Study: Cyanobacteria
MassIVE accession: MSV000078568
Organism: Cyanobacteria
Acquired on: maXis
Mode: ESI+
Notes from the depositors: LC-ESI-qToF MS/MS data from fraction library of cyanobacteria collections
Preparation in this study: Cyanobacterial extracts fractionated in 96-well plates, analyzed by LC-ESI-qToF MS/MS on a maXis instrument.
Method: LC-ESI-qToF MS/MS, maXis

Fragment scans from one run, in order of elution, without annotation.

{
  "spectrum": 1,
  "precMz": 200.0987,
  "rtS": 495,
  "peak_list": {"104.0485": 6, "109.0674": 8, "119.0751": 6, "125.0692": 5, "138.0372": 10, "139.0436": 15, "143.0739": 8, "143.9800": 6, "150.0355": 7, "152.0524": 10, "158.9618": 11, "159.0592": 19, "160.0715": 6, "162.0430": 8, "166.0668": 13, "172.0662": 7, "176.0536": 6, "178.0705": 6, "179.0742": 13, "192.0834": 6, "194.0995": 6, "200.1001": 100}
}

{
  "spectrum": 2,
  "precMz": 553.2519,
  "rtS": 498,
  "peak_list": {"200.9554": 7, "217.1159": 9, "223.0952": 9, "232.0846": 7, "236.0553": 7, "272.1371": 7, "275.1299": 7, "278.8929": 8, "285.1264": 9, "287.1194": 7, "349.1488": 8, "364.1187": 7, "371.2362": 7, "399.1337": 10, "419.1797": 17, "436.1882": 7, "452.2836": 7, "485.1651": 7, "488.2695": 9, "519.5178": 7, "551.3542": 35, "553.2553": 100}
}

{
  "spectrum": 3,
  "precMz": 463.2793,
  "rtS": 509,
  "peak_list": {"155.0663": 29, "156.9955": 30, "183.9943": 27, "185.0460": 28, "205.0217": 29, "242.2851": 29, "248.1601": 28, "260.9403": 27, "276.1509": 29, "324.2960": 44, "371.1020": 29, "406.1787": 29, "423.2334": 30, "461.2887": 30, "463.2837": 100}
}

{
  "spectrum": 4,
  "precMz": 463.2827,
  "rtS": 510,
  "peak_list": {"126.9661": 65, "316.7915": 97, "321.2493": 55, "326.8960": 68, "347.2360": 71, "356.0439": 54, "439.3278": 72, "460.3333": 46, "461.2861": 43, "461.3612": 66, "463.2868": 100}
}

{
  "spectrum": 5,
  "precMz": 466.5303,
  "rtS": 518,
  "peak_list": {"107.9663": 4, "133.0612": 4, "173.0863": 5, "212.2340": 4, "225.2644": 4, "239.1690": 6, "242.2814": 5, "243.9485": 5, "266.0218": 5, "300.0947": 4, "302.8905": 5, "330.9152": 4, "365.1595": 5, "377.2885": 6, "379.8831": 4, "429.3723": 4, "458.3390": 8, "463.0338": 5, "463.3021": 12, "463.8265": 6, "464.8987": 5, "466.5320": 100}
}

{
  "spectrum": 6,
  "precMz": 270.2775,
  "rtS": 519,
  "peak_list": {"127.0760": 4, "128.0696": 4, "141.0905": 5, "160.1332": 5, "161.1372": 5, "165.1665": 4, "175.1481": 4, "181.1382": 6, "223.1724": 4, "225.1241": 4, "249.0606": 4, "253.9308": 3, "270.2791": 100}
}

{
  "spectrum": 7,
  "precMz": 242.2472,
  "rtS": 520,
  "peak_list": {"159.0796": 10, "159.1123": 7, "205.7632": 7, "211.1106": 6, "213.9804": 8, "220.1853": 6, "229.9608": 10, "242.2483": 100}
}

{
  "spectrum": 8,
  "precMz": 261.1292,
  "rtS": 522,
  "peak_list": {"131.0099": 6, "134.9991": 7, "162.0074": 8, "162.9690": 6, "175.9761": 7, "180.9454": 6, "183.0612": 6, "185.0865": 6, "243.1780": 6, "250.0384": 5, "259.1191": 13, "259.2817": 4, "261.1308": 100}
}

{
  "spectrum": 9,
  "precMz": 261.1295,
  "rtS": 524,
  "peak_list": {"122.1087": 6, "129.9868": 5, "189.0992": 5, "191.1383": 6, "198.9542": 5, "201.0794": 6, "202.0006": 5, "217.7996": 6, "229.1195": 6, "231.1424": 7, "239.2338": 5, "259.1122": 11, "259.1501": 11, "259.1909": 5, "261.1315": 100}
}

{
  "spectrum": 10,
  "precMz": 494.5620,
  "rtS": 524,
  "peak_list": {"207.1359": 6, "220.1115": 6, "226.9527": 8, "242.2832": 7, "245.2339": 8, "251.1033": 6, "271.3134": 6, "283.2606": 7, "296.2184": 7, "299.0512": 8, "304.1286": 6, "330.0848": 6, "333.1620": 7, "335.7135": 6, "367.1669": 6, "410.1432": 9, "491.2907": 8, "492.0499": 6, "492.5356": 6, "494.5671": 100}
}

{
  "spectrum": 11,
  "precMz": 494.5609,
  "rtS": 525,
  "peak_list": {"98.9773": 4, "172.9580": 4, "173.0967": 4, "195.1182": 4, "196.0423": 5, "202.0513": 4, "226.9479": 13, "243.2895": 5, "288.9218": 5, "294.9470": 6, "327.1764": 5, "356.9018": 4, "358.8544": 4, "362.9114": 4, "409.3169": 4, "413.2604": 4, "436.3537": 4, "473.4431": 3, "475.4243": 4, "477.3922": 3, "491.2740": 3, "494.5648": 100}
}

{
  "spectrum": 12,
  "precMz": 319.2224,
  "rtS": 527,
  "peak_list": {"135.1172": 4, "139.0765": 4, "145.0902": 4, "199.9916": 5, "204.9561": 4, "237.1543": 6, "249.9252": 5, "302.1777": 4, "317.1279": 5, "317.1707": 5, "317.2059": 5, "319.2241": 100}
}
